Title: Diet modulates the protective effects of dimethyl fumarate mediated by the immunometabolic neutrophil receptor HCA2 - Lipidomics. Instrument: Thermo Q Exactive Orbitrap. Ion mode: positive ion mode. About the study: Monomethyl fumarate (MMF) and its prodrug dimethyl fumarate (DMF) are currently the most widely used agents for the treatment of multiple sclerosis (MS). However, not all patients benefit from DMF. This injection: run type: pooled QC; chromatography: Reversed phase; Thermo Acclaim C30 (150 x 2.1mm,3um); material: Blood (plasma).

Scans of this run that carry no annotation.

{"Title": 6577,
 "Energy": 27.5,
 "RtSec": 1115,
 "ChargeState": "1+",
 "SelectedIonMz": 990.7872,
 "m_z": [91.952, 226.953, 235.181, 282.280, 282.309, 310.312, 511.245, 532.956, 543.359, 807.740],
 "h": [13, 6, 5, 100, 5, 24, 5, 5, 5, 7]}

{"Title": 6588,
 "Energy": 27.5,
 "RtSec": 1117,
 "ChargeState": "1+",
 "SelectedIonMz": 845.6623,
 "m_z": [81.070, 81.109, 91.951, 144.904, 184.074, 239.756, 737.219, 845.672],
 "h": [24, 18, 52, 19, 79, 26, 28, 100]}

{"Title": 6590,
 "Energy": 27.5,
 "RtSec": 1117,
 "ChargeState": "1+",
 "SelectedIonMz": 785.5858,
 "m_z": [90.977, 91.953, 109.102, 184.074, 185.077, 467.409, 489.392, 495.442, 517.420, 717.603],
 "h": [9, 10, 7, 19, 5, 18, 20, 12, 11, 100]}

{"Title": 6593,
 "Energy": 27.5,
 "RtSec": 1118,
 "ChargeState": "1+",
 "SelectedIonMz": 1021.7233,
 "m_z": [91.951, 203.908, 292.961, 481.530, 693.487, 717.482, 1021.713],
 "h": [47, 24, 25, 23, 35, 29, 100]}

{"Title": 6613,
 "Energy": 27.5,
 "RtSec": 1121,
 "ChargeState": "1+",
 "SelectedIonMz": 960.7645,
 "m_z": [91.055, 91.949, 91.955, 95.086, 147.888, 174.124, 370.376, 410.266, 649.522, 913.746],
 "h": [50, 59, 90, 75, 39, 42, 42, 41, 100, 51]}

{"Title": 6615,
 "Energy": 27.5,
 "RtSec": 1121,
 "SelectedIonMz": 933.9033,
 "m_z": [91.953, 229.220, 239.839, 247.894, 282.280, 310.312, 369.171, 563.554, 591.583],
 "h": [72, 17, 18, 18, 100, 63, 18, 22, 95]}

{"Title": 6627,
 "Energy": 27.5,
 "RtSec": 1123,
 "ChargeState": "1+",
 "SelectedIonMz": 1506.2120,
 "m_z": [123.862, 148.456, 153.714, 406.169, 420.242, 717.601, 718.605, 743.612, 744.620, 1176.421],
 "h": [26, 27, 26, 29, 28, 73, 38, 100, 93, 34]}

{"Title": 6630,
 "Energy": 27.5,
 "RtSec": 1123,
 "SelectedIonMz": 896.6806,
 "m_z": [91.952, 109.876, 435.383, 584.650, 860.590],
 "h": [100, 28, 31, 38, 43]}

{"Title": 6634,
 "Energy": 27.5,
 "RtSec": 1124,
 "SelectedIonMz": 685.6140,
 "m_z": [74.004, 91.952, 230.783, 317.210],
 "h": [25, 100, 25, 30]}

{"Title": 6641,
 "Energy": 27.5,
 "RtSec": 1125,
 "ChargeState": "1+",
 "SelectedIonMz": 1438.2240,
 "m_z": [439.378, 461.362, 467.411, 489.393, 495.441, 517.424, 521.458, 543.441, 717.602, 743.618],
 "h": [9, 12, 3, 3, 6, 6, 10, 13, 52, 100]}

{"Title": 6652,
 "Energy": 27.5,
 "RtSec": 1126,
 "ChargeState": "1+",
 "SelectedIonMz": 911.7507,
 "m_z": [80.948, 81.070, 91.952, 95.087, 135.994, 164.153, 237.256, 409.250, 527.340, 885.222],
 "h": [49, 50, 100, 35, 36, 41, 33, 35, 40, 38]}

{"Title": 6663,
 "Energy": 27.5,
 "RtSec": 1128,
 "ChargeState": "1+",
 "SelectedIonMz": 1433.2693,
 "m_z": [109.102, 183.175, 439.379, 467.409, 493.425, 495.442, 521.459, 549.492, 769.630, 770.641],
 "h": [17, 23, 100, 29, 17, 70, 88, 12, 12, 12]}

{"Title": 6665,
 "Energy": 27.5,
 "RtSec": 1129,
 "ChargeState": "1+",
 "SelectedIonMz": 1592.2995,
 "m_z": [146.038, 274.086, 366.893, 379.173, 493.435, 617.461, 619.477, 897.695, 1001.356, 1063.470],
 "h": [6, 7, 9, 12, 9, 18, 17, 100, 11, 11]}

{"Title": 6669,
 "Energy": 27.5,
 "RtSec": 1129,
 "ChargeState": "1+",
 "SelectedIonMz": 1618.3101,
 "m_z": [113.726, 137.032, 151.139, 188.713, 199.530, 339.143, 524.101, 675.202, 871.689, 897.700],
 "h": [14, 17, 19, 21, 20, 24, 28, 31, 34, 100]}

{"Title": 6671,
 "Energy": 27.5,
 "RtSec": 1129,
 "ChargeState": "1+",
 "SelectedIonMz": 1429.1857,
 "m_z": [143.884, 263.248, 312.767, 886.640, 1401.679],
 "h": [72, 85, 85, 95, 100]}

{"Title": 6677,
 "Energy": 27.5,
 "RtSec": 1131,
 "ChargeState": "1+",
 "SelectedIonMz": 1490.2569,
 "m_z": [541.419, 543.433, 569.453, 717.591, 743.618, 744.620, 769.636, 770.638, 795.649, 796.654],
 "h": [13, 12, 11, 10, 50, 46, 100, 78, 38, 41]}

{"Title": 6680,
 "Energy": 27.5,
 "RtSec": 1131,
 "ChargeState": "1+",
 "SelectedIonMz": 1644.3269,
 "m_z": [150.008, 200.649, 206.138, 214.993, 294.251, 769.649, 897.705, 947.723, 948.715, 949.724],
 "h": [13, 16, 18, 16, 21, 31, 73, 66, 100, 58]}

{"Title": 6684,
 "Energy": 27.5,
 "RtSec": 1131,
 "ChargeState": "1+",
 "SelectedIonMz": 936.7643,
 "m_z": [67.054, 91.951, 95.086, 163.041, 231.738, 337.272, 345.662, 370.337, 499.141, 883.055],
 "h": [27, 100, 25, 22, 26, 24, 23, 28, 28, 24]}

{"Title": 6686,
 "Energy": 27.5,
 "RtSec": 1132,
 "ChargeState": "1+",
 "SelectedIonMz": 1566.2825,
 "m_z": [118.954, 181.314, 202.302, 533.260, 819.643, 871.697],
 "h": [26, 35, 39, 57, 100, 75]}

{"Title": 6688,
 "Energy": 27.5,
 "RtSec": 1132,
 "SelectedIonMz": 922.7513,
 "m_z": [64.039, 69.070, 91.949, 91.954, 184.074, 594.902],
 "h": [38, 45, 100, 73, 74, 41]}

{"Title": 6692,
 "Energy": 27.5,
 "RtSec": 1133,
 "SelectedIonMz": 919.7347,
 "m_z": [91.953, 95.086, 118.841, 314.352, 317.209, 413.239, 493.898, 625.518, 637.479, 919.742],
 "h": [54, 12, 10, 11, 27, 11, 14, 12, 19, 100]}

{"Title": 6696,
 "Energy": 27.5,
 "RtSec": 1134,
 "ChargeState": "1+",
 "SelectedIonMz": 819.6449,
 "m_z": [91.952, 109.102, 124.148, 247.886, 467.411, 489.391, 591.442, 619.467, 756.747, 819.653],
 "h": [35, 12, 13, 12, 22, 15, 22, 15, 12, 100]}

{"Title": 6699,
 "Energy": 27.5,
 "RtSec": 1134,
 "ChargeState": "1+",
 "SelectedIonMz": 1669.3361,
 "m_z": [244.803, 271.419, 287.071, 412.283, 510.400, 696.958, 785.277, 947.723, 948.717, 1047.760],
 "h": [25, 24, 28, 28, 33, 34, 40, 100, 64, 36]}

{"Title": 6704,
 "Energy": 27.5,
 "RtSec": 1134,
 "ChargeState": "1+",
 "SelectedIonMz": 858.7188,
 "m_z": [61.093, 91.953, 104.945, 137.838, 184.074, 332.868, 464.318, 526.342, 575.505, 710.987],
 "h": [6, 28, 9, 7, 100, 8, 8, 7, 15, 8]}

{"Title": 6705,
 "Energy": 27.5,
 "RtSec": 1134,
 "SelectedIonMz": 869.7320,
 "m_z": [91.948, 91.954, 154.134, 155.856, 155.953, 190.902, 201.065, 208.925, 517.295, 588.730],
 "h": [80, 100, 35, 31, 36, 37, 31, 32, 35, 31]}

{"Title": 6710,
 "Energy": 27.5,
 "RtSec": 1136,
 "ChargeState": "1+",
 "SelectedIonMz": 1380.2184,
 "m_z": [144.662, 159.313, 188.484, 233.659, 242.317, 413.946, 769.633, 873.086],
 "h": [39, 44, 40, 43, 41, 49, 100, 45]}

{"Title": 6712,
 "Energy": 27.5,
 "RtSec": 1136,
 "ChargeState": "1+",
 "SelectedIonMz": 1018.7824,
 "m_z": [79.055, 81.070, 91.055, 91.949, 91.955, 93.070, 119.086, 131.086, 145.102, 147.117],
 "h": [73, 75, 100, 91, 82, 75, 76, 55, 52, 50]}

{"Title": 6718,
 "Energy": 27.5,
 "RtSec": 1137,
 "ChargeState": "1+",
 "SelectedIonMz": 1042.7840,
 "m_z": [91.054, 91.948, 91.954, 94.018, 184.074, 226.953, 251.309, 326.944, 348.960, 900.709],
 "h": [21, 42, 67, 17, 100, 26, 18, 19, 18, 20]}

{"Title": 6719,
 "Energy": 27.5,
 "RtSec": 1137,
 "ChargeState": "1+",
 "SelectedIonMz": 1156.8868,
 "m_z": [86.096, 91.950, 102.050, 184.074, 295.991, 406.012],
 "h": [9, 31, 8, 100, 9, 8]}

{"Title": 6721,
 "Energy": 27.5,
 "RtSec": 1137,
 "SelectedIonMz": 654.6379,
 "m_z": [73.014, 83.048, 91.950, 212.830, 231.991, 438.721, 626.723],
 "h": [78, 68, 75, 100, 83, 95, 82]}

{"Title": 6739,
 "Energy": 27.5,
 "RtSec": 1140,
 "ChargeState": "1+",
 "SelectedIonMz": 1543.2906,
 "m_z": [107.667, 186.931, 252.047, 259.001, 574.588, 821.664, 822.667, 840.306],
 "h": [41, 41, 44, 44, 44, 100, 99, 45]}

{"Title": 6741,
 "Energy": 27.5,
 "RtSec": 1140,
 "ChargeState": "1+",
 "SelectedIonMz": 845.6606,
 "m_z": [91.949, 184.074, 217.268, 295.047, 355.180, 401.732, 554.527, 845.661],
 "h": [69, 35, 27, 30, 31, 32, 29, 100]}

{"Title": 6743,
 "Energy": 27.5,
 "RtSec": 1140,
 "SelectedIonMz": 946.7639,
 "m_z": [84.049, 91.948, 91.954],
 "h": [29, 56, 100]}

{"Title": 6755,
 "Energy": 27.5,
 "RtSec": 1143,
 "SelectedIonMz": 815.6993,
 "m_z": [67.055, 91.952, 95.086, 184.074, 388.923, 414.413, 519.443, 668.190],
 "h": [7, 21, 9, 100, 7, 6, 18, 6]}

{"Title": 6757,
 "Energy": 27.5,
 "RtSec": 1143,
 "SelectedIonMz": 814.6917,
 "m_z": [70.976, 91.950, 105.987, 113.069, 128.016, 171.139, 184.074, 211.995, 416.329, 429.800],
 "h": [13, 70, 15, 14, 15, 13, 100, 14, 17, 16]}

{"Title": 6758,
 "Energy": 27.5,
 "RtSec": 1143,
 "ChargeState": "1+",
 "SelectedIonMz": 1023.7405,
 "m_z": [88.038, 91.949, 91.954, 149.150, 158.111, 519.657, 616.795, 695.505, 744.725, 1023.729],
 "h": [45, 60, 50, 45, 47, 51, 54, 69, 46, 100]}

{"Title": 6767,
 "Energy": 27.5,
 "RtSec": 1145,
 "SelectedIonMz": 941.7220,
 "m_z": [91.952, 187.842, 200.001, 241.738, 317.210, 608.597, 637.477, 647.505, 676.886, 941.718],
 "h": [50, 12, 11, 11, 100, 11, 14, 17, 12, 68]}

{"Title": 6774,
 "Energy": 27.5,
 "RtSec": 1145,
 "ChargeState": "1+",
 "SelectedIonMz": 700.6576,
 "m_z": [91.954, 109.897, 131.031, 616.314, 619.245, 700.660],
 "h": [66, 26, 23, 27, 23, 100]}

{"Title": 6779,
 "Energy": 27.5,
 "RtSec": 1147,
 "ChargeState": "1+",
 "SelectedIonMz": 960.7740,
 "m_z": [91.953, 425.962, 446.118, 461.545, 865.569],
 "h": [100, 27, 29, 26, 26]}

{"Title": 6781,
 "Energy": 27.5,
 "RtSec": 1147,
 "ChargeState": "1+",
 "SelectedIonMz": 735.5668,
 "m_z": [74.949, 91.952, 188.790, 367.183, 367.225, 388.416, 424.774, 436.282, 472.466, 735.565],
 "h": [8, 34, 9, 10, 100, 9, 8, 9, 8, 47]}

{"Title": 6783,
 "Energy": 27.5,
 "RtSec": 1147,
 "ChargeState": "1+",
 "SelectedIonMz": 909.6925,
 "m_z": [80.077, 91.950, 245.994, 372.217, 449.768, 451.146, 496.654, 601.540, 620.750, 909.688],
 "h": [29, 100, 34, 33, 37, 35, 38, 45, 41, 53]}

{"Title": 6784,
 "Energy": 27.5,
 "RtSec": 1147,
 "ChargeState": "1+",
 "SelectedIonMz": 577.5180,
 "m_z": [57.070, 71.086, 91.948, 91.953, 93.037, 109.102, 119.903, 137.133, 292.177, 318.764],
 "h": [41, 39, 39, 100, 59, 52, 41, 33, 40, 38]}

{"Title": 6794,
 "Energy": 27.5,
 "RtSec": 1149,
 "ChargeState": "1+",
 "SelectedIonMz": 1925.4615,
 "m_z": [337.276, 351.233, 645.487, 646.494, 647.507, 669.485, 670.492, 693.497, 973.729, 974.730],
 "h": [4, 6, 21, 5, 8, 23, 5, 10, 100, 37]}

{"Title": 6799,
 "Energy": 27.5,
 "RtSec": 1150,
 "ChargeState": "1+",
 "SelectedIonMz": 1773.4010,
 "m_z": [254.899, 293.665, 339.167, 448.617, 669.486, 871.685, 923.714, 973.726, 974.732, 1430.802],
 "h": [16, 17, 17, 17, 26, 34, 51, 100, 41, 22]}

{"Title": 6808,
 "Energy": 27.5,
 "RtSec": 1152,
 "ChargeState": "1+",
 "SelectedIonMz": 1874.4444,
 "m_z": [619.474, 623.500, 645.486, 646.490, 669.490, 923.713, 924.712, 973.730, 973.915, 974.732],
 "h": [10, 9, 29, 8, 17, 62, 26, 100, 9, 41]}

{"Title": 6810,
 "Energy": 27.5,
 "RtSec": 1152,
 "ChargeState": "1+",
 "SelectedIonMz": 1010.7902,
 "m_z": [91.949, 91.955, 97.090, 557.200, 595.779, 697.758, 892.300, 958.195],
 "h": [100, 70, 36, 49, 54, 48, 49, 47]}

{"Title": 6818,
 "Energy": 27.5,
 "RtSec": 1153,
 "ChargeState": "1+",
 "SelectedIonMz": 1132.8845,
 "m_z": [86.097, 91.947, 91.953, 184.074, 346.768, 506.345, 1085.447],
 "h": [6, 10, 32, 100, 5, 4, 5]}

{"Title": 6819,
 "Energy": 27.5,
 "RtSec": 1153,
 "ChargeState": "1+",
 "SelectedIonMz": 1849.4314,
 "m_z": [153.921, 245.825, 253.348, 344.958, 645.479, 669.488, 897.692, 973.726, 974.749, 1426.065],
 "h": [28, 34, 33, 30, 39, 42, 74, 100, 52, 55]}

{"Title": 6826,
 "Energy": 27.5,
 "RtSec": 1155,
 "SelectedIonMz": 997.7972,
 "m_z": [91.952, 184.074, 391.711, 568.801, 929.674],
 "h": [100, 53, 26, 28, 26]}

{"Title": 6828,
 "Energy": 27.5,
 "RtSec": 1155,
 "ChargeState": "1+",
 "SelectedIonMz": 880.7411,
 "m_z": [67.054, 91.948, 91.953, 95.086, 129.099, 135.118, 184.074, 440.255, 488.674, 499.729],
 "h": [53, 84, 100, 68, 49, 61, 65, 48, 56, 54]}

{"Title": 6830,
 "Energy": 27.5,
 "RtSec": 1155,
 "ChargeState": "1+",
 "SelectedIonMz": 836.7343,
 "m_z": [59.930, 91.950, 100.067, 101.023, 109.102, 184.075, 423.447, 477.114, 565.128, 708.421],
 "h": [20, 100, 20, 21, 20, 37, 23, 26, 30, 24]}

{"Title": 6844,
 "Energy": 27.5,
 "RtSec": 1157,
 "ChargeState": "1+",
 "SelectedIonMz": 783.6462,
 "m_z": [82.901, 91.948, 91.954, 184.074, 185.078, 394.997, 468.813, 783.651],
 "h": [10, 20, 21, 74, 12, 13, 14, 100]}

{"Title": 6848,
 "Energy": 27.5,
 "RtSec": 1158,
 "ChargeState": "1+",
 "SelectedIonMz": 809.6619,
 "m_z": [91.950, 102.905, 149.018, 184.074, 187.213, 373.893, 809.657],
 "h": [85, 23, 24, 53, 27, 24, 100]}

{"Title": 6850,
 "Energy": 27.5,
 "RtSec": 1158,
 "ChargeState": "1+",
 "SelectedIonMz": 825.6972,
 "m_z": [91.948, 91.953, 227.229, 289.314, 307.278, 757.736],
 "h": [70, 100, 43, 42, 39, 48]}

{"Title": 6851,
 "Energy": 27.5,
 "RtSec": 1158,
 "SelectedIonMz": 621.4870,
 "m_z": [81.070, 91.952, 93.071, 95.086, 121.102, 131.086, 323.059, 331.116, 576.854, 621.484],
 "h": [34, 100, 40, 73, 33, 30, 34, 35, 30, 34]}

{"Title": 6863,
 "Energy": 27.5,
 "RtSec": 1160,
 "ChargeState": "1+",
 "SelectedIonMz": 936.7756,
 "m_z": [91.954, 109.102, 217.232, 234.821, 822.777, 864.342],
 "h": [100, 24, 24, 27, 29, 33]}

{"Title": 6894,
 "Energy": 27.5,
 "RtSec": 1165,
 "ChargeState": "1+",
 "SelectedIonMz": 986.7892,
 "m_z": [75.094, 91.947, 91.953, 208.043, 495.874, 517.598, 818.587],
 "h": [12, 29, 100, 12, 15, 13, 14]}

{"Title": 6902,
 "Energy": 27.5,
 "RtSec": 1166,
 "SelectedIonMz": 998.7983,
 "m_z": [79.054, 81.070, 91.947, 91.954, 93.070, 131.086, 184.074, 345.383, 676.237, 944.444],
 "h": [29, 30, 37, 100, 31, 31, 32, 27, 27, 29]}

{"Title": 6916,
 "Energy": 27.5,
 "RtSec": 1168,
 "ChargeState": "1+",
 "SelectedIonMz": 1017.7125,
 "m_z": [90.977, 91.948, 91.954, 226.952, 337.275, 559.701, 623.509, 645.488, 669.487, 949.728],
 "h": [7, 8, 13, 9, 7, 6, 11, 33, 10, 100]}

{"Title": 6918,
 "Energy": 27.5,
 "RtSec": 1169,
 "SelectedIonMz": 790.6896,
 "m_z": [57.070, 81.070, 83.086, 91.949, 91.955, 119.152, 184.074, 263.041],
 "h": [58, 71, 53, 100, 69, 34, 88, 41]}

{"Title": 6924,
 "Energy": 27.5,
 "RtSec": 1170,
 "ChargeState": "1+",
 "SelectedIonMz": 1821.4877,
 "m_z": [337.276, 422.877, 501.314, 509.955, 599.508, 639.261, 721.443, 721.564, 1017.350, 1309.509],
 "h": [78, 72, 70, 80, 100, 78, 86, 77, 85, 94]}

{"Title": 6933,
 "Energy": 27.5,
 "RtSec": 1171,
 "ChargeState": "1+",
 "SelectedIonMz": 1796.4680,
 "m_z": [265.776, 502.357, 769.624, 823.876, 858.215, 991.243, 1106.547, 1227.807, 1302.005, 1374.823],
 "h": [62, 71, 70, 76, 81, 67, 76, 91, 76, 100]}

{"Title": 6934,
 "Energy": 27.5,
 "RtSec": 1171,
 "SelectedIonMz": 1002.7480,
 "m_z": [73.913, 91.951, 532.441, 565.203, 571.907, 699.415, 842.002, 1002.735],
 "h": [33, 100, 30, 32, 32, 36, 32, 81]}

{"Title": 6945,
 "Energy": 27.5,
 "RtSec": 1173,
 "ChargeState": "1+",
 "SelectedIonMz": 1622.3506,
 "m_z": [573.493, 595.474, 596.478, 619.475, 645.485, 646.494, 873.697, 874.699, 899.713, 900.716],
 "h": [8, 12, 8, 16, 16, 8, 24, 26, 100, 95]}

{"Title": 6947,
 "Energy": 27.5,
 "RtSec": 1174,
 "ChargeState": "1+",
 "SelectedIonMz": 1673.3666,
 "m_z": [327.230, 623.507, 645.489, 646.493, 647.507, 669.490, 923.714, 924.718, 949.728, 950.733],
 "h": [5, 5, 22, 8, 6, 10, 9, 4, 100, 76]}

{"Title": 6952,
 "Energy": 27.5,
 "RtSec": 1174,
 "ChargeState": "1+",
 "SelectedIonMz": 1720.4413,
 "m_z": [139.620, 144.335, 158.467, 178.513, 240.316, 312.854, 498.962, 547.469, 1374.175, 1578.349],
 "h": [44, 42, 53, 54, 52, 63, 69, 76, 97, 100]}

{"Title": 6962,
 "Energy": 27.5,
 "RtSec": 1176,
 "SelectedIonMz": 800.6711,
 "m_z": [91.947, 91.953, 115.940, 184.073, 373.345, 800.673],
 "h": [43, 100, 24, 49, 26, 95]}

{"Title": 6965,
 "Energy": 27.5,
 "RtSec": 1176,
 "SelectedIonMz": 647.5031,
 "m_z": [57.070, 67.054, 81.070, 83.086, 91.055, 91.953, 93.070, 95.086, 97.102, 121.101],
 "h": [48, 79, 89, 50, 59, 100, 53, 69, 81, 54]}

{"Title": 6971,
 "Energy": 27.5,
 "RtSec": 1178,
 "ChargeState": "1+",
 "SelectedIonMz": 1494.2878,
 "m_z": [467.411, 489.393, 490.396, 517.422, 543.436, 571.469, 745.635, 746.636, 771.649, 772.653],
 "h": [11, 13, 7, 7, 10, 8, 55, 47, 100, 91]}

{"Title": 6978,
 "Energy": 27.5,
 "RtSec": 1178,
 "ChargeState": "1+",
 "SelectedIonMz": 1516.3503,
 "m_z": [467.411, 493.427, 495.442, 496.447, 519.441, 521.457, 523.475, 549.487, 575.505, 576.513],
 "h": [71, 33, 100, 45, 56, 47, 44, 35, 61, 32]}

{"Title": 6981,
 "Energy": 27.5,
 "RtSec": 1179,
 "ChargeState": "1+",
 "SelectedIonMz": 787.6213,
 "m_z": [91.948, 91.954, 111.841, 152.902, 184.074, 185.079, 406.103, 464.817, 598.720, 746.633],
 "h": [13, 34, 6, 6, 100, 8, 6, 6, 6, 9]}

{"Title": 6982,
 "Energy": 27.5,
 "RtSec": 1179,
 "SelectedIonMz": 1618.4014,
 "m_z": [246.674, 337.092, 417.049, 440.499, 449.792, 454.373, 560.720, 573.491, 616.001, 1232.673],
 "h": [57, 60, 62, 66, 77, 63, 68, 66, 73, 100]}

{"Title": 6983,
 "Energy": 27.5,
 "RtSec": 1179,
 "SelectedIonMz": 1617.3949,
 "m_z": [229.121, 239.166, 341.590, 383.268, 506.540, 524.268, 573.489, 597.500, 734.364],
 "h": [75, 74, 76, 69, 79, 88, 90, 100, 85]}

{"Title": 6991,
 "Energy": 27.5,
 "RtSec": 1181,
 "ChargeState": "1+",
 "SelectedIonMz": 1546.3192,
 "m_z": [541.425, 543.442, 745.634, 746.641, 771.647, 772.653, 797.669, 798.668, 823.681, 824.684],
 "h": [13, 12, 18, 11, 20, 14, 40, 34, 100, 98]}

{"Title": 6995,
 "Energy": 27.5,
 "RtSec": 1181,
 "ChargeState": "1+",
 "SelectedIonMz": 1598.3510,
 "m_z": [519.445, 541.424, 542.428, 543.443, 797.666, 798.668, 823.682, 824.685, 849.698, 850.696],
 "h": [12, 15, 9, 11, 75, 59, 100, 86, 11, 10]}

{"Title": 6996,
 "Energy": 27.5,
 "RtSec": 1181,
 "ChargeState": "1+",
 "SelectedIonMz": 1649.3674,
 "m_z": [599.508, 621.489, 622.495, 623.509, 645.488, 646.495, 873.707, 900.719, 925.731, 926.732],
 "h": [7, 20, 8, 7, 32, 13, 7, 7, 100, 98]}

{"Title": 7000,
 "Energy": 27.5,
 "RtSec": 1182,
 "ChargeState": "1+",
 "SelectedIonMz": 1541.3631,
 "m_z": [109.101, 200.546, 329.512, 467.409, 495.442, 519.444, 521.457, 523.472, 575.503, 601.521],
 "h": [26, 16, 16, 34, 48, 100, 100, 46, 27, 67]}

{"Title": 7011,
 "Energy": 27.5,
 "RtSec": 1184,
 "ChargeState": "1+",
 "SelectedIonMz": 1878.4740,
 "m_z": [621.486, 645.489, 647.503, 671.504, 695.504, 925.729, 926.733, 975.744, 976.752, 1545.069],
 "h": [8, 23, 7, 18, 7, 57, 32, 100, 47, 7]}

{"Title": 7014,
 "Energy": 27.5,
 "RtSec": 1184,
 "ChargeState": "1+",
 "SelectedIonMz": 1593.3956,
 "m_z": [183.174, 263.236, 495.440, 519.444, 520.448, 521.458, 547.474, 573.489, 575.509, 601.521],
 "h": [27, 23, 46, 72, 31, 100, 26, 47, 31, 37]}

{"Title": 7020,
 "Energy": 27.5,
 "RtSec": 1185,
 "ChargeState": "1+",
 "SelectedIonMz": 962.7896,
 "m_z": [91.952, 96.014, 332.104, 342.310, 531.652],
 "h": [100, 13, 11, 11, 13]}

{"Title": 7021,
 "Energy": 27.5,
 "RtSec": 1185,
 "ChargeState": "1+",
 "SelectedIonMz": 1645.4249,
 "m_z": [123.117, 419.936, 456.582, 519.447, 521.457, 547.474, 573.490, 599.505, 601.522, 1191.220],
 "h": [16, 20, 17, 32, 36, 99, 100, 64, 31, 23]}

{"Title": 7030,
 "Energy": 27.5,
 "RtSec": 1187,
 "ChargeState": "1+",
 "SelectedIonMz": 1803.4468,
 "m_z": [645.487, 671.506, 849.693, 899.711, 900.717, 925.733, 926.725, 949.726, 975.744, 976.749],
 "h": [16, 21, 24, 46, 16, 47, 26, 23, 100, 56]}

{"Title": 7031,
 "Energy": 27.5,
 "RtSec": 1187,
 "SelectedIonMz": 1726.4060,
 "m_z": [573.491, 574.495, 599.502, 600.511, 621.495, 823.681, 849.691, 899.709, 925.728, 951.741],
 "h": [24, 31, 16, 20, 22, 23, 46, 88, 100, 21]}

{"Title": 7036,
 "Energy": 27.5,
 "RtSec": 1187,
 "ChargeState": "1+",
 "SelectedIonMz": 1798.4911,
 "m_z": [201.164, 203.180, 376.202, 575.505, 599.510, 649.527, 679.062, 683.995, 789.780, 1296.602],
 "h": [55, 54, 43, 51, 88, 100, 57, 49, 53, 58]}

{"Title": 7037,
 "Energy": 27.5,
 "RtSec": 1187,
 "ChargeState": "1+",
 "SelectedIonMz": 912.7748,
 "m_z": [91.953, 103.888, 146.828],
 "h": [100, 36, 35]}

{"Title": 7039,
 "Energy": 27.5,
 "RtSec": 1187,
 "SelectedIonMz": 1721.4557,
 "m_z": [123.438, 143.536, 146.456, 152.006, 169.079, 199.236, 231.296, 755.224],
 "h": [51, 54, 50, 59, 56, 62, 100, 100]}

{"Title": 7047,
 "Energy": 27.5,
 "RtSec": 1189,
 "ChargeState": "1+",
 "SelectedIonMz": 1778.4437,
 "m_z": [595.473, 599.506, 621.488, 645.485, 875.712, 876.717, 899.709, 925.727, 926.731, 951.742],
 "h": [16, 16, 23, 14, 46, 25, 21, 100, 59, 21]}

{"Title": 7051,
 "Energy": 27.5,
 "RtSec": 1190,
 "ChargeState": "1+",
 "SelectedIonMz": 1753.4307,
 "m_z": [599.508, 600.510, 621.490, 849.695, 875.713, 876.713, 899.713, 900.716, 925.724, 926.734],
 "h": [26, 37, 33, 43, 59, 41, 100, 60, 81, 70]}

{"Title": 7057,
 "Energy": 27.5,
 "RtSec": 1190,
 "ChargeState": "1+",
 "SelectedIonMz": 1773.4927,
 "m_z": [135.117, 337.274, 339.290, 573.492, 574.495, 575.507, 599.505, 600.513, 601.518, 1095.522],
 "h": [13, 10, 10, 45, 16, 20, 100, 30, 9, 9]}

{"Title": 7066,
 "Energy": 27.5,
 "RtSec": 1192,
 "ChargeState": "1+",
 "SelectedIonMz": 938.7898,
 "m_z": [91.949, 91.954, 257.317, 291.231, 345.335, 377.013, 447.358, 592.847, 601.557, 869.153],
 "h": [100, 73, 48, 51, 41, 45, 39, 43, 43, 45]}

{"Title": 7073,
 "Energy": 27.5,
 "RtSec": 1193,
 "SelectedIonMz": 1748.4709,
 "m_z": [191.736, 193.796, 265.751, 275.476, 305.573, 573.488, 599.507, 679.560, 967.991, 1297.796],
 "h": [20, 22, 24, 26, 23, 51, 100, 33, 32, 39]}

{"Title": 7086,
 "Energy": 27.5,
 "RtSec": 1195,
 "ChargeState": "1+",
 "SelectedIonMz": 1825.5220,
 "m_z": [135.117, 149.132, 161.132, 263.238, 337.275, 599.505, 600.510, 601.521, 625.523, 649.525],
 "h": [12, 9, 10, 17, 19, 100, 21, 19, 9, 15]}

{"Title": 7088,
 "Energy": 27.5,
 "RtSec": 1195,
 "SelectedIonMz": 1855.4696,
 "m_z": [621.491, 671.507, 901.732, 925.728, 951.752, 952.745, 975.751, 976.753, 1170.464, 1538.381],
 "h": [35, 42, 82, 81, 87, 50, 100, 61, 36, 36]}

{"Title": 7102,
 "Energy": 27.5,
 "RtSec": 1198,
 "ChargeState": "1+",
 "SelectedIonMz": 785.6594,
 "m_z": [60.912, 91.952, 118.968, 184.075, 194.160, 332.874, 755.380, 785.668],
 "h": [11, 35, 14, 58, 13, 13, 15, 100]}

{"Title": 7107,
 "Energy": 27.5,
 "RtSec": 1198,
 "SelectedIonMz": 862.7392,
 "m_z": [67.054, 81.070, 91.948, 91.954, 95.086, 109.101, 128.835, 222.214, 264.270, 551.496],
 "h": [45, 57, 55, 100, 78, 37, 32, 34, 90, 54]}

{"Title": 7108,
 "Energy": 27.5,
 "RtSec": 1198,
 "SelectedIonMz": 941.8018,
 "m_z": [81.070, 91.950, 162.980, 241.006, 256.111, 265.306, 322.133, 327.209, 381.894, 878.219],
 "h": [27, 100, 22, 25, 24, 25, 25, 24, 29, 29]}

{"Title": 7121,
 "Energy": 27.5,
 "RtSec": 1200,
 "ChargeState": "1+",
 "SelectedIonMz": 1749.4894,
 "m_z": [261.222, 263.238, 573.491, 575.506, 576.510, 597.490, 598.496, 599.505, 600.506, 601.518],
 "h": [14, 21, 27, 57, 19, 49, 20, 100, 30, 27]}

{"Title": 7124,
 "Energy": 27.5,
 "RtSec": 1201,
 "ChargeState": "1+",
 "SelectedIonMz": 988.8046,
 "m_z": [83.997, 91.950, 161.186, 473.336, 507.959, 509.940],
 "h": [20, 100, 23, 23, 20, 21]}

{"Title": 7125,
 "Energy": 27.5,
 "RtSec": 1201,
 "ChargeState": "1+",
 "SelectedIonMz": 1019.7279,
 "m_z": [91.948, 91.954, 111.104, 412.465, 539.347, 623.499, 647.500, 669.486, 671.501, 951.744],
 "h": [8, 8, 5, 5, 4, 6, 16, 14, 10, 100]}

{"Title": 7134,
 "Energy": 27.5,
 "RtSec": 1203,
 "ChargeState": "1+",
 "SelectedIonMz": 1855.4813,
 "m_z": [625.523, 647.501, 669.487, 670.491, 925.729, 926.730, 927.742, 951.744, 952.744, 953.750],
 "h": [15, 33, 34, 20, 73, 89, 47, 100, 91, 25]}

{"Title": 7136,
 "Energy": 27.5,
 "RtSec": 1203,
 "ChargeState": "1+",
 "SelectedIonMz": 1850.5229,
 "m_z": [133.101, 135.117, 203.180, 339.289, 575.506, 576.514, 601.524, 623.510, 625.521, 647.507],
 "h": [20, 18, 19, 46, 100, 23, 35, 24, 36, 34]}

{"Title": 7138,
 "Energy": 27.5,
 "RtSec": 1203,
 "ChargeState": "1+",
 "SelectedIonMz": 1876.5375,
 "m_z": [133.102, 135.118, 145.102, 203.180, 339.290, 601.523, 602.521, 625.525, 649.521, 1773.921],
 "h": [26, 32, 26, 44, 100, 63, 30, 83, 31, 24]}

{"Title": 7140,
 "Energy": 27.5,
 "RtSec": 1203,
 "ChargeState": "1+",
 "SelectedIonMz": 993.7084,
 "m_z": [91.952, 238.972, 276.831, 366.147, 378.742, 669.486, 925.730],
 "h": [80, 7, 9, 8, 9, 17, 100]}

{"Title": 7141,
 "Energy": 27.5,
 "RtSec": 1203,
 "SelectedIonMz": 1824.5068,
 "m_z": [131.086, 161.132, 163.148, 295.541, 402.716, 569.465, 575.506, 690.367],
 "h": [11, 14, 13, 15, 20, 20, 100, 21]}

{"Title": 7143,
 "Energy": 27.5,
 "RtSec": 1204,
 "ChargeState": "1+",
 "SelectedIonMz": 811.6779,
 "m_z": [91.952, 95.086, 141.018, 184.074, 811.676],
 "h": [33, 14, 12, 89, 100]}

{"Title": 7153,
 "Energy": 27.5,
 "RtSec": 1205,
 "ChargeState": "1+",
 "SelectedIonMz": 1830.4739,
 "m_z": [647.505, 669.486, 901.729, 902.729, 925.723, 926.729, 927.748, 951.743, 952.746, 977.760],
 "h": [26, 11, 57, 24, 22, 16, 16, 100, 45, 15]}

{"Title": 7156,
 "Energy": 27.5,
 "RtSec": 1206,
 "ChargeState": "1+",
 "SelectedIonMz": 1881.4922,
 "m_z": [647.508, 648.507, 669.493, 670.944, 925.733, 951.745, 952.750, 977.773, 1211.274, 1259.313],
 "h": [14, 6, 7, 6, 11, 100, 38, 11, 6, 7]}

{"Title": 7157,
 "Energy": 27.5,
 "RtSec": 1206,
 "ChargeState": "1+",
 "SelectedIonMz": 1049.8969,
 "m_z": [86.097, 91.952, 117.071, 125.000, 145.102, 184.074, 264.269, 310.312],
 "h": [6, 7, 2, 3, 2, 100, 4, 3]}

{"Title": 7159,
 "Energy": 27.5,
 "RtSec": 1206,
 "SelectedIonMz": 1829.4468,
 "m_z": [203.653, 575.498, 576.510, 599.509, 625.513, 651.552, 669.489, 925.727, 926.734, 1430.449],
 "h": [9, 12, 11, 16, 14, 12, 15, 100, 51, 17]}

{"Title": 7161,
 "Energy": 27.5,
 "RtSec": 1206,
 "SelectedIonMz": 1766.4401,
 "m_z": [235.967, 269.543, 281.408, 381.537, 472.330, 480.360, 505.712, 863.706, 925.731, 1300.568],
 "h": [40, 40, 40, 44, 43, 48, 56, 56, 100, 64]}

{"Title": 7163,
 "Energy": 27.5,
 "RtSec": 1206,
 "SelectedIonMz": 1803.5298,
 "m_z": [320.723, 352.806, 551.401, 575.503, 599.506, 600.512, 601.519, 626.533, 662.622, 699.486],
 "h": [43, 44, 53, 75, 100, 74, 57, 61, 49, 52]}

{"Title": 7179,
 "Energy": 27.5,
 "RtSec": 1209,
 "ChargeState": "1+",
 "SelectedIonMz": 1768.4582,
 "m_z": [512.874, 575.755, 627.890, 863.714, 889.731, 901.734, 927.743, 928.753, 1598.587, 1740.817],
 "h": [20, 21, 19, 36, 28, 33, 100, 54, 27, 30]}

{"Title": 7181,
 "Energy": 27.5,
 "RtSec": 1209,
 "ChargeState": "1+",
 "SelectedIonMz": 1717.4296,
 "m_z": [177.886, 206.621, 234.255, 240.822, 300.697, 462.933, 715.826, 1521.695],
 "h": [50, 53, 66, 62, 69, 72, 79, 100]}

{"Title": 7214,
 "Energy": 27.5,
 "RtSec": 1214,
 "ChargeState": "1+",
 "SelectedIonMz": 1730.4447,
 "m_z": [623.504, 645.487, 647.503, 825.696, 851.712, 901.727, 902.732, 927.744, 928.746, 953.760],
 "h": [19, 21, 13, 22, 20, 58, 35, 100, 65, 17]}

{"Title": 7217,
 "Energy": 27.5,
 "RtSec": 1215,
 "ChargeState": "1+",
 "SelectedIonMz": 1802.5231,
 "m_z": [133.101, 203.180, 269.226, 313.275, 337.274, 339.290, 575.504, 601.520, 602.528, 623.508],
 "h": [23, 43, 26, 27, 39, 39, 76, 100, 28, 34]}

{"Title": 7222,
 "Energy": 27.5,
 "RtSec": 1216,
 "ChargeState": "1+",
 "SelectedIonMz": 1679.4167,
 "m_z": [549.485, 575.503, 576.504, 577.512, 645.488, 799.682, 901.729, 902.732, 927.744, 928.747],
 "h": [17, 25, 15, 15, 23, 15, 100, 88, 83, 70]}

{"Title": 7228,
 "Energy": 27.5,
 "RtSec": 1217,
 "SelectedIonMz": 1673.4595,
 "m_z": [203.180, 269.226, 337.276, 495.443, 521.462, 549.494, 575.506, 577.524, 601.522, 623.505],
 "h": [30, 27, 25, 26, 27, 25, 100, 30, 57, 42]}

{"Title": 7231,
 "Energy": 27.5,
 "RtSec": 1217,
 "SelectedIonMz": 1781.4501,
 "m_z": [574.496, 575.503, 597.490, 601.518, 602.530, 645.493, 901.731, 902.737, 977.762, 1354.659],
 "h": [9, 16, 10, 16, 16, 9, 100, 43, 16, 11]}
